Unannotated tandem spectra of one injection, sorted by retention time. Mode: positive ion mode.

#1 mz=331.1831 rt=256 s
```text
105.033 = 293
141.095 = 55
149.059 = 1000
150.063 = 140
153.069 = 53
177.091 = 112
189.043 = 60
232.103 = 53
250.188 = 55
253.180 = 60
265.122 = 60
267.184 = 57
271.095 = 53
289.127 = 62
```

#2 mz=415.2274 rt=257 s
```text
125.099 = 117
171.099 = 179
172.102 = 54
189.112 = 56
227.128 = 325
228.133 = 87
235.138 = 61
239.129 = 66
261.107 = 183
361.235 = 53
395.364 = 56
397.219 = 152
398.226 = 58
415.231 = 1000
```

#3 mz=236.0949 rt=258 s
```text
105.032 = 527
116.078 = 76
121.101 = 84
153.066 = 76
163.074 = 1000
175.096 = 91
185.143 = 80
191.035 = 80
219.098 = 80
225.141 = 87
227.102 = 87
229.071 = 76
231.062 = 76
236.098 = 298
```

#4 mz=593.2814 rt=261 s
```text
107.049 = 881
133.064 = 644
134.069 = 144
191.100 = 101
297.148 = 1000
298.157 = 219
299.148 = 122
315.096 = 112
342.663 = 104
359.235 = 104
365.133 = 144
365.210 = 101
415.060 = 104
591.328 = 140
```

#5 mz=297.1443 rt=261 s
```text
105.035 = 30
107.049 = 1000
108.052 = 120
119.027 = 17
127.074 = 17
133.063 = 143
134.065 = 18
143.107 = 18
149.134 = 18
163.105 = 27
191.105 = 23
257.246 = 112
258.248 = 30
295.187 = 22
```

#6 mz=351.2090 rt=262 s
```text
108.089 = 73
147.118 = 61
171.117 = 58
240.121 = 58
246.120 = 63
251.129 = 61
276.097 = 58
291.166 = 61
315.284 = 73
325.218 = 66
333.204 = 66
334.185 = 61
349.194 = 204
351.214 = 1000
```

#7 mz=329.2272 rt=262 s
```text
105.032 = 291
125.095 = 187
139.111 = 235
149.059 = 1000
155.109 = 128
157.122 = 358
173.115 = 266
195.137 = 131
263.202 = 174
275.201 = 107
293.212 = 560
294.216 = 138
295.186 = 113
311.220 = 202
```

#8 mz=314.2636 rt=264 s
```text
105.033 = 293
113.096 = 65
149.059 = 1000
150.060 = 111
167.105 = 61
183.098 = 85
194.023 = 63
203.082 = 77
208.065 = 61
249.148 = 61
263.071 = 97
278.244 = 179
294.211 = 63
296.254 = 70
```

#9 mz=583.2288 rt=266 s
```text
95.048 = 89
128.063 = 122
143.085 = 114
147.015 = 89
163.076 = 111
211.026 = 100
243.085 = 92
247.056 = 96
428.931 = 96
458.535 = 96
579.493 = 92
580.358 = 96
581.358 = 166
583.235 = 1000
```

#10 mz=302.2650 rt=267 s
```text
112.074 = 35
183.173 = 89
200.199 = 40
234.219 = 57
236.235 = 166
237.240 = 51
246.216 = 36
249.227 = 37
264.235 = 36
266.247 = 1000
267.249 = 152
268.251 = 35
284.257 = 91
285.256 = 44
```

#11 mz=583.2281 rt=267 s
```text
128.061 = 88
129.072 = 106
133.062 = 92
143.085 = 116
159.117 = 141
267.156 = 137
323.195 = 99
385.238 = 127
408.240 = 99
452.708 = 106
580.343 = 116
581.203 = 166
581.290 = 95
583.233 = 1000
```

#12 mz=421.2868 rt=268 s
```text
121.105 = 73
123.080 = 68
183.100 = 62
210.151 = 65
237.142 = 68
249.151 = 65
258.105 = 73
261.106 = 109
267.142 = 62
358.211 = 70
385.262 = 96
401.706 = 73
419.276 = 644
421.291 = 1000
```

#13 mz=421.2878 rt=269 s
```text
118.074 = 72
128.063 = 63
151.076 = 61
215.173 = 58
223.137 = 72
261.109 = 68
291.217 = 70
316.097 = 63
337.102 = 89
361.238 = 84
403.279 = 68
419.245 = 192
419.278 = 325
421.291 = 1000
```

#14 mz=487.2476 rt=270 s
```text
137.065 = 115
227.126 = 757
228.130 = 166
228.169 = 174
245.137 = 494
261.110 = 221
299.151 = 162
366.202 = 119
451.230 = 187
469.244 = 1000
469.321 = 123
470.246 = 226
485.281 = 136
487.253 = 149
```

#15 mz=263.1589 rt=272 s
```text
99.041 = 44
117.033 = 44
121.098 = 56
133.100 = 49
139.076 = 49
140.143 = 63
206.125 = 47
219.064 = 51
227.051 = 47
243.107 = 61
246.138 = 54
260.314 = 54
261.110 = 1000
261.152 = 89
```

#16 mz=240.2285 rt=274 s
```text
105.033 = 807
106.036 = 266
137.130 = 96
139.076 = 85
151.112 = 85
163.075 = 961
163.112 = 93
164.079 = 178
184.103 = 85
207.097 = 93
210.123 = 108
218.106 = 89
229.111 = 93
240.231 = 1000
```

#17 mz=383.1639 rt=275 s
```text
93.041 = 89
105.070 = 122
121.099 = 248
141.112 = 79
159.112 = 83
167.107 = 83
167.146 = 96
205.064 = 93
245.163 = 86
251.116 = 86
305.193 = 83
323.148 = 311
381.232 = 129
383.167 = 1000
```

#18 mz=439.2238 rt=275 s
```text
127.074 = 88
251.129 = 78
251.164 = 130
261.111 = 107
265.197 = 84
267.126 = 88
333.248 = 78
370.200 = 97
399.378 = 78
421.263 = 84
436.275 = 123
437.252 = 104
437.297 = 117
439.230 = 1000
```

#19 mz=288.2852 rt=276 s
```text
106.087 = 74
131.005 = 19
139.142 = 20
147.085 = 20
152.037 = 20
236.237 = 28
237.222 = 29
241.236 = 31
242.255 = 28
245.078 = 32
253.182 = 24
254.250 = 61
272.258 = 49
288.289 = 1000
```

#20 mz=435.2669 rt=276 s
```text
227.125 = 314
229.138 = 97
231.086 = 72
239.167 = 72
245.139 = 131
252.119 = 78
293.171 = 94
316.182 = 78
319.182 = 100
335.186 = 94
399.233 = 378
400.235 = 81
433.246 = 355
435.269 = 1000
```

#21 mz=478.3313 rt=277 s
```text
91.056 = 32
138.126 = 36
172.987 = 31
223.892 = 33
280.260 = 37
298.276 = 53
316.284 = 448
317.285 = 101
441.247 = 32
445.294 = 38
459.267 = 44
461.334 = 41
475.119 = 31
478.336 = 1000
```

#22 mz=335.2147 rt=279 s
```text
109.100 = 30
121.105 = 32
149.059 = 64
150.063 = 130
152.070 = 27
178.987 = 27
190.165 = 29
206.162 = 27
224.136 = 29
229.121 = 30
284.149 = 31
333.166 = 28
333.204 = 93
335.218 = 1000
```

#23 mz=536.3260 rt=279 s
```text
124.999 = 306
184.072 = 461
187.082 = 140
197.011 = 105
219.097 = 136
255.092 = 101
275.127 = 124
295.154 = 140
335.182 = 151
518.324 = 1000
519.325 = 384
533.309 = 163
534.310 = 101
536.327 = 302
```

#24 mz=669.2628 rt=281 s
```text
115.055 = 123
117.070 = 120
119.092 = 96
131.085 = 137
137.130 = 99
169.095 = 127
201.112 = 103
227.145 = 99
287.163 = 140
335.215 = 154
365.145 = 130
511.378 = 103
633.404 = 158
669.271 = 1000
```

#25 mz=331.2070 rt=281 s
```text
105.032 = 284
105.070 = 58
125.096 = 76
135.084 = 53
149.060 = 1000
149.137 = 56
150.063 = 161
171.098 = 66
189.108 = 117
277.213 = 60
279.194 = 60
293.175 = 56
295.228 = 84
316.288 = 70
```

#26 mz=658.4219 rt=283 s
```text
105.070 = 110
137.063 = 94
221.111 = 97
250.252 = 269
278.241 = 129
280.260 = 401
281.269 = 129
298.274 = 236
299.279 = 120
303.154 = 129
316.282 = 1000
317.286 = 217
337.100 = 139
609.325 = 129
```

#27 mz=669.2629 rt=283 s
```text
97.026 = 382
117.072 = 676
123.078 = 397
129.067 = 926
155.085 = 573
166.124 = 397
236.075 = 412
288.287 = 706
316.285 = 1000
317.288 = 500
329.199 = 485
337.105 = 500
429.188 = 471
667.328 = 588
```

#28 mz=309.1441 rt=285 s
```text
119.085 = 90
131.049 = 105
137.059 = 158
147.043 = 116
147.080 = 112
161.061 = 132
162.067 = 173
185.094 = 162
229.084 = 143
234.072 = 86
235.075 = 145
277.119 = 147
289.175 = 103
309.148 = 1000
```

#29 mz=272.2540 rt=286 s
```text
95.085 = 54
99.047 = 45
106.978 = 26
127.111 = 49
128.079 = 26
204.041 = 29
224.236 = 120
225.241 = 66
236.236 = 94
237.181 = 30
254.247 = 1000
255.248 = 224
256.253 = 54
272.258 = 89
```

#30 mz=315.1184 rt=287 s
```text
99.041 = 58
105.033 = 390
106.034 = 85
117.067 = 58
139.113 = 90
149.060 = 1000
151.068 = 65
165.060 = 75
183.098 = 107
195.102 = 111
231.059 = 63
236.020 = 61
279.196 = 126
280.262 = 97
```

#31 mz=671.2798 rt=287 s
```text
121.101 = 66
131.085 = 101
135.084 = 51
143.089 = 52
155.073 = 83
209.130 = 61
349.209 = 59
357.203 = 83
445.255 = 51
637.333 = 74
649.725 = 54
669.270 = 356
669.379 = 61
671.288 = 1000
```

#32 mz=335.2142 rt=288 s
```text
132.990 = 18
138.058 = 19
149.057 = 43
150.064 = 47
151.068 = 19
209.113 = 33
253.067 = 19
280.122 = 24
285.045 = 24
317.206 = 24
319.293 = 21
333.205 = 101
333.658 = 19
335.219 = 1000
```

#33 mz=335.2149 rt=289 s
```text
95.052 = 11
105.034 = 19
141.065 = 11
149.060 = 43
150.062 = 32
151.065 = 13
218.056 = 12
226.135 = 12
242.094 = 12
288.245 = 12
315.140 = 12
315.193 = 11
333.200 = 28
335.219 = 1000
```

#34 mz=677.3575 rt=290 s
```text
133.063 = 63
163.075 = 90
227.129 = 82
288.293 = 88
319.184 = 92
335.217 = 720
336.222 = 272
337.104 = 284
338.108 = 140
363.205 = 73
365.135 = 1000
366.134 = 324
445.684 = 63
660.927 = 63
```

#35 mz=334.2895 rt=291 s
```text
105.033 = 409
106.037 = 69
149.059 = 1000
150.063 = 112
151.110 = 67
237.195 = 67
251.236 = 65
253.061 = 69
279.223 = 94
293.154 = 67
298.272 = 77
316.284 = 347
317.283 = 102
334.293 = 618
```

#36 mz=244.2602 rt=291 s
```text
115.052 = 35
123.080 = 38
137.060 = 40
145.014 = 37
146.096 = 40
189.111 = 37
201.188 = 40
211.133 = 37
211.165 = 42
212.111 = 47
225.117 = 50
226.252 = 102
227.144 = 40
244.262 = 1000
```

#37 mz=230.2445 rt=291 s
```text
105.031 = 24
106.036 = 34
115.056 = 23
125.131 = 23
148.056 = 22
149.059 = 66
178.999 = 23
184.098 = 27
212.235 = 101
218.067 = 22
228.129 = 34
228.233 = 28
228.271 = 34
230.247 = 1000
```

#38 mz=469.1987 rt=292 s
```text
95.052 = 64
105.068 = 85
106.069 = 87
119.082 = 87
125.098 = 79
209.055 = 62
233.081 = 74
261.114 = 115
389.203 = 74
409.178 = 81
410.186 = 68
467.258 = 72
467.299 = 66
469.203 = 1000
```

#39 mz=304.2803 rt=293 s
```text
108.089 = 36
123.080 = 38
152.055 = 26
238.247 = 40
240.271 = 31
250.250 = 35
256.263 = 57
263.126 = 41
264.106 = 27
268.261 = 282
269.264 = 63
286.272 = 383
287.274 = 53
304.284 = 1000
```

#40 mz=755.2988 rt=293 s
```text
101.064 = 441
104.065 = 441
117.068 = 1000
131.085 = 588
143.084 = 706
167.084 = 500
187.112 = 574
195.114 = 765
212.118 = 603
365.127 = 485
395.177 = 574
455.204 = 647
555.594 = 544
704.489 = 559
```

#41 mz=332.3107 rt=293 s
```text
105.032 = 156
106.035 = 42
149.059 = 1000
150.063 = 99
152.062 = 38
205.144 = 36
242.199 = 38
243.210 = 45
264.276 = 55
277.218 = 36
279.226 = 48
294.278 = 150
295.277 = 45
313.142 = 39
```

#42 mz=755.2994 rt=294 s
```text
117.069 = 51
142.072 = 55
145.099 = 99
157.100 = 64
195.111 = 93
196.118 = 63
308.197 = 48
365.136 = 70
395.184 = 52
441.259 = 64
516.245 = 58
525.305 = 54
575.237 = 66
755.307 = 1000
```

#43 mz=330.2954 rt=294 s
```text
105.033 = 150
149.059 = 1000
175.999 = 62
241.192 = 60
251.167 = 60
264.270 = 91
265.212 = 58
266.217 = 60
269.099 = 62
277.218 = 80
294.278 = 243
295.229 = 86
295.284 = 84
312.293 = 69
```

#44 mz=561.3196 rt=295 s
```text
213.109 = 322
227.126 = 500
245.139 = 311
355.211 = 607
369.222 = 246
373.221 = 829
374.226 = 368
387.237 = 1000
401.216 = 393
402.221 = 254
415.231 = 400
525.304 = 846
543.315 = 628
544.317 = 364
```

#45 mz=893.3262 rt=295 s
```text
117.032 = 138
137.061 = 124
145.029 = 239
177.053 = 1000
265.089 = 112
325.135 = 198
327.154 = 98
351.157 = 152
355.115 = 181
363.158 = 98
365.134 = 198
381.164 = 250
477.280 = 101
615.223 = 98
```

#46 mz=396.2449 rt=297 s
```text
133.077 = 61
149.093 = 67
235.126 = 73
250.100 = 59
257.161 = 61
280.262 = 136
285.128 = 154
298.272 = 1000
299.276 = 150
337.114 = 61
361.235 = 101
377.323 = 61
378.243 = 97
396.250 = 563
```

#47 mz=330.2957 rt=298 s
```text
105.033 = 134
149.060 = 904
150.060 = 83
211.206 = 67
217.122 = 68
264.267 = 241
265.271 = 95
275.200 = 65
277.213 = 55
294.279 = 1000
295.279 = 425
312.292 = 229
313.292 = 59
330.297 = 109
```

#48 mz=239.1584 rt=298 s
```text
105.033 = 288
106.037 = 66
121.103 = 66
123.045 = 66
137.958 = 66
151.072 = 58
159.077 = 61
163.075 = 654
164.081 = 118
169.053 = 69
176.152 = 61
181.161 = 72
222.161 = 61
239.160 = 1000
```

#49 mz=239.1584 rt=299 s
```text
105.034 = 445
106.036 = 135
111.041 = 63
123.045 = 54
133.084 = 61
135.114 = 56
149.136 = 58
163.074 = 900
164.078 = 135
167.063 = 93
181.049 = 56
203.142 = 56
215.019 = 58
239.160 = 1000
```

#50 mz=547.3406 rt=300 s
```text
125.094 = 246
245.139 = 296
293.212 = 200
337.106 = 350
359.243 = 535
360.242 = 204
369.226 = 377
387.235 = 1000
388.238 = 331
389.238 = 204
511.325 = 289
529.335 = 873
530.345 = 242
545.348 = 223
```

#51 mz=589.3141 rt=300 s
```text
125.095 = 129
213.109 = 313
227.127 = 669
383.205 = 486
384.206 = 125
397.221 = 187
401.216 = 1000
402.221 = 217
415.231 = 503
416.234 = 113
553.298 = 724
554.303 = 162
571.311 = 740
572.315 = 265
```

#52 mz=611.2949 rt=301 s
```text
117.068 = 69
163.071 = 64
168.101 = 57
186.132 = 51
227.124 = 78
267.154 = 131
313.181 = 51
367.208 = 51
399.221 = 60
399.724 = 53
423.193 = 64
609.267 = 55
609.359 = 91
611.303 = 1000
```

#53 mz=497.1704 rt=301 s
```text
122.034 = 58
125.092 = 62
131.082 = 58
134.079 = 62
149.059 = 58
181.126 = 58
217.094 = 65
259.093 = 62
261.109 = 173
302.116 = 70
363.256 = 58
396.282 = 60
481.263 = 67
497.176 = 1000
```

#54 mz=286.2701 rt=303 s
```text
112.086 = 18
121.101 = 26
135.115 = 20
171.136 = 15
173.149 = 17
174.137 = 15
197.188 = 24
238.250 = 161
239.256 = 52
250.253 = 53
253.928 = 16
268.262 = 1000
269.266 = 292
270.268 = 30
```

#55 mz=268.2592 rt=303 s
```text
95.083 = 101
125.133 = 65
135.112 = 91
141.138 = 68
149.050 = 73
151.105 = 70
177.085 = 62
191.085 = 65
225.114 = 62
232.172 = 65
238.253 = 132
251.198 = 109
258.140 = 62
268.262 = 1000
```

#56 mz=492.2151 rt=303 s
```text
105.033 = 333
117.089 = 413
149.059 = 1000
150.064 = 169
163.113 = 91
193.085 = 449
194.088 = 116
211.093 = 83
261.110 = 111
266.107 = 155
305.179 = 89
341.101 = 587
342.102 = 91
399.138 = 100
```

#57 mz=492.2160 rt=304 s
```text
105.034 = 294
117.090 = 498
149.022 = 126
149.058 = 1000
150.062 = 108
179.115 = 104
191.101 = 141
193.085 = 208
211.097 = 219
265.104 = 238
341.104 = 572
349.197 = 130
471.301 = 123
490.286 = 119
```

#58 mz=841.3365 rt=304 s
```text
105.071 = 118
109.061 = 75
119.085 = 79
123.078 = 94
155.085 = 88
181.103 = 75
193.104 = 81
221.135 = 103
238.140 = 88
239.144 = 75
279.173 = 101
287.158 = 96
481.226 = 83
841.346 = 1000
```

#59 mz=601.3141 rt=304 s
```text
104.064 = 110
109.100 = 88
117.001 = 88
121.101 = 110
125.095 = 145
171.115 = 124
261.109 = 261
365.133 = 1000
366.136 = 290
413.217 = 240
429.288 = 102
573.875 = 120
583.312 = 244
599.359 = 117
```

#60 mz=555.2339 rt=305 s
```text
105.070 = 48
145.100 = 54
173.132 = 40
237.072 = 40
261.111 = 41
274.184 = 37
277.178 = 38
495.208 = 82
503.343 = 48
504.335 = 40
523.280 = 38
535.326 = 64
553.266 = 46
555.240 = 1000
```

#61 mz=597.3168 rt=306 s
```text
107.085 = 31
109.101 = 29
125.094 = 33
135.077 = 36
189.128 = 26
239.131 = 40
245.138 = 48
265.154 = 27
338.107 = 26
373.184 = 37
389.235 = 43
417.279 = 35
595.346 = 154
597.324 = 1000
```

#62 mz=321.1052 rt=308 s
```text
117.065 = 62
124.121 = 67
135.043 = 67
145.107 = 81
199.071 = 153
225.114 = 62
271.282 = 76
282.275 = 108
283.281 = 384
284.285 = 96
300.289 = 301
301.293 = 291
318.298 = 382
319.301 = 1000
```

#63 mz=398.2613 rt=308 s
```text
101.062 = 31
105.069 = 39
132.072 = 31
133.101 = 50
140.006 = 47
169.050 = 35
193.121 = 73
201.149 = 33
282.280 = 142
300.287 = 1000
301.289 = 225
302.295 = 56
365.229 = 44
398.265 = 380
```

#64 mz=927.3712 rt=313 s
```text
181.102 = 73
193.100 = 77
193.124 = 77
247.149 = 90
257.157 = 77
305.191 = 90
339.944 = 77
365.201 = 75
567.255 = 139
627.277 = 106
923.012 = 341
924.011 = 119
924.428 = 101
927.381 = 1000
```

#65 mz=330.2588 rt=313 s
```text
105.034 = 420
139.110 = 200
147.116 = 117
149.059 = 1000
150.060 = 173
173.115 = 107
189.119 = 100
195.135 = 140
259.203 = 103
261.221 = 123
275.205 = 153
277.214 = 540
295.223 = 250
296.228 = 117
```

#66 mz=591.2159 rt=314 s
```text
122.037 = 205
125.097 = 122
137.059 = 1000
138.065 = 158
161.059 = 125
175.073 = 110
189.090 = 149
203.106 = 471
205.048 = 369
206.056 = 147
247.058 = 857
248.063 = 141
327.159 = 396
328.161 = 160
```

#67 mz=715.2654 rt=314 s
```text
117.033 = 95
137.058 = 358
138.063 = 109
145.028 = 386
149.060 = 101
163.073 = 102
177.053 = 1000
178.057 = 216
189.091 = 124
203.105 = 246
247.059 = 180
327.158 = 325
353.100 = 135
521.218 = 152
```

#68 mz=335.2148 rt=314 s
```text
105.031 = 112
139.072 = 76
141.095 = 73
149.059 = 207
150.064 = 213
160.119 = 64
184.138 = 84
263.083 = 67
267.096 = 87
280.233 = 67
284.186 = 73
293.164 = 67
333.199 = 81
335.217 = 1000
```

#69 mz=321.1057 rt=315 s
```text
107.051 = 13
118.042 = 14
133.066 = 17
141.076 = 13
149.059 = 12
151.071 = 19
161.059 = 16
167.086 = 12
176.082 = 13
238.105 = 13
243.103 = 15
279.038 = 11
319.190 = 13
321.109 = 1000
```

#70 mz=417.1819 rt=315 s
```text
107.088 = 70
110.070 = 58
119.085 = 430
135.078 = 147
150.141 = 70
150.983 = 60
152.074 = 58
237.090 = 58
264.135 = 58
295.203 = 65
313.181 = 70
382.278 = 75
415.244 = 75
417.186 = 1000
```

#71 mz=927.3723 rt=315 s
```text
129.068 = 75
161.093 = 72
167.088 = 75
195.115 = 60
221.133 = 115
245.135 = 75
247.150 = 67
507.230 = 80
628.274 = 87
808.342 = 75
923.010 = 304
923.427 = 63
924.025 = 77
927.383 = 1000
```

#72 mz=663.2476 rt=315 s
```text
219.099 = 73
227.127 = 78
251.138 = 81
321.110 = 1000
322.112 = 135
347.170 = 97
347.245 = 84
351.183 = 86
365.134 = 272
365.226 = 81
366.142 = 102
481.310 = 84
660.396 = 76
661.384 = 146
```

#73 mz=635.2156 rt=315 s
```text
199.146 = 138
259.168 = 232
260.169 = 174
319.193 = 134
321.107 = 1000
321.164 = 123
321.202 = 127
322.113 = 159
323.152 = 98
337.106 = 304
365.136 = 192
559.275 = 370
560.277 = 188
633.363 = 156
```

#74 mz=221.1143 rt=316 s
```text
103.056 = 62
105.034 = 1000
106.037 = 62
109.104 = 111
123.045 = 54
124.116 = 70
125.091 = 54
132.992 = 51
135.043 = 65
147.114 = 57
163.075 = 660
164.088 = 68
177.130 = 59
219.031 = 73
```

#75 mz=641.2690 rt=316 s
```text
105.069 = 79
129.069 = 137
133.108 = 46
145.099 = 76
157.103 = 97
197.131 = 46
199.149 = 79
278.222 = 45
329.171 = 54
331.194 = 84
337.115 = 56
402.228 = 58
491.232 = 53
641.277 = 1000
```

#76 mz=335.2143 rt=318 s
```text
105.032 = 125
106.037 = 45
149.060 = 74
150.061 = 140
153.057 = 44
213.090 = 45
255.178 = 42
270.801 = 51
271.111 = 49
291.182 = 53
294.982 = 45
332.203 = 45
333.196 = 89
335.219 = 1000
```

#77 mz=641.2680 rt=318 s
```text
129.070 = 95
143.085 = 66
195.115 = 75
316.681 = 69
337.104 = 69
338.100 = 80
365.128 = 108
404.212 = 64
509.303 = 64
535.290 = 64
638.320 = 86
639.257 = 64
639.372 = 89
641.276 = 1000
```

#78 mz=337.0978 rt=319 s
```text
107.087 = 194
136.990 = 144
144.087 = 156
145.062 = 150
155.120 = 150
161.008 = 181
195.099 = 169
239.069 = 206
275.094 = 156
275.298 = 169
277.175 = 162
318.679 = 156
319.130 = 156
335.217 = 1000
```

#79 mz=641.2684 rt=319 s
```text
109.100 = 122
117.070 = 100
119.082 = 100
129.070 = 131
131.085 = 128
143.105 = 94
159.092 = 108
282.276 = 142
300.287 = 251
331.182 = 94
587.354 = 105
623.339 = 111
639.335 = 108
641.277 = 1000
```

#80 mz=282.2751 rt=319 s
```text
95.070 = 60
95.085 = 57
121.070 = 57
174.089 = 60
209.159 = 71
211.210 = 92
243.090 = 55
252.264 = 55
253.270 = 64
261.235 = 55
264.268 = 166
267.051 = 90
273.163 = 57
282.278 = 1000
```

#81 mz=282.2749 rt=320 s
```text
123.014 = 73
147.116 = 76
163.147 = 76
185.108 = 68
247.134 = 60
252.267 = 92
253.272 = 68
256.173 = 60
264.151 = 62
264.268 = 111
265.076 = 62
265.279 = 122
280.162 = 68
282.278 = 1000
```

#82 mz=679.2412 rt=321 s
```text
105.031 = 30
253.137 = 26
337.103 = 484
338.108 = 141
339.113 = 58
362.321 = 82
362.374 = 26
365.136 = 1000
366.138 = 340
367.143 = 56
368.170 = 27
462.379 = 40
523.269 = 29
544.766 = 28
```

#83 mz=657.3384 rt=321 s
```text
105.035 = 62
125.095 = 87
131.082 = 76
227.126 = 99
337.103 = 304
338.107 = 1000
339.055 = 76
339.110 = 846
340.111 = 407
341.115 = 103
344.314 = 60
398.219 = 66
469.241 = 130
470.231 = 64
```

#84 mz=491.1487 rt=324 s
```text
105.031 = 110
149.062 = 263
184.073 = 96
249.047 = 75
327.058 = 77
334.096 = 1000
335.096 = 181
336.091 = 80
343.086 = 73
371.076 = 139
475.102 = 197
489.283 = 89
489.318 = 80
489.356 = 94
```

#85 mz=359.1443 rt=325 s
```text
97.098 = 34
104.058 = 34
105.034 = 580
106.036 = 73
125.102 = 31
149.059 = 1000
149.090 = 36
150.063 = 113
163.074 = 933
164.078 = 162
187.118 = 31
198.176 = 34
308.676 = 34
351.205 = 33
```

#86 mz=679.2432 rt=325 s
```text
99.041 = 25
129.066 = 35
152.114 = 27
337.104 = 495
338.105 = 126
339.110 = 33
347.304 = 24
364.804 = 28
365.136 = 1000
366.140 = 254
409.904 = 25
424.351 = 26
491.280 = 29
675.403 = 35
```

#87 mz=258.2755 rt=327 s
```text
103.074 = 23
105.033 = 74
106.036 = 22
107.082 = 22
121.102 = 23
125.097 = 37
128.990 = 27
136.895 = 23
163.075 = 89
203.178 = 23
208.085 = 24
215.028 = 23
240.270 = 52
258.278 = 1000
```

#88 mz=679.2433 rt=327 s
```text
107.087 = 28
193.127 = 24
249.060 = 24
332.171 = 24
337.104 = 513
338.109 = 123
339.110 = 27
353.183 = 24
365.135 = 1000
366.140 = 205
367.142 = 28
398.227 = 26
437.189 = 27
501.463 = 25
```

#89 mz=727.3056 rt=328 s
```text
105.070 = 53
107.087 = 80
131.093 = 70
133.102 = 75
197.133 = 58
225.161 = 71
226.160 = 51
337.101 = 68
373.215 = 56
646.317 = 55
667.302 = 53
724.374 = 55
725.353 = 51
727.313 = 1000
```

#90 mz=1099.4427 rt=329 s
```text
219.120 = 107
231.116 = 139
233.129 = 157
247.141 = 105
357.224 = 230
417.238 = 118
477.265 = 134
859.361 = 149
860.384 = 139
919.391 = 209
979.423 = 186
980.419 = 167
1095.501 = 110
1099.452 = 1000
```

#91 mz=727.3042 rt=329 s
```text
129.070 = 111
146.103 = 138
197.017 = 88
225.163 = 121
237.050 = 98
285.182 = 125
337.104 = 182
411.235 = 94
434.077 = 88
542.661 = 104
558.273 = 101
709.426 = 94
725.429 = 101
727.315 = 1000
```

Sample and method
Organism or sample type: Homo sapiens
MS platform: maXis
Preparation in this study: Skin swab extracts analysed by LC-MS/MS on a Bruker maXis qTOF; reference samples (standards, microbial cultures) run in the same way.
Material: skin swab
Study: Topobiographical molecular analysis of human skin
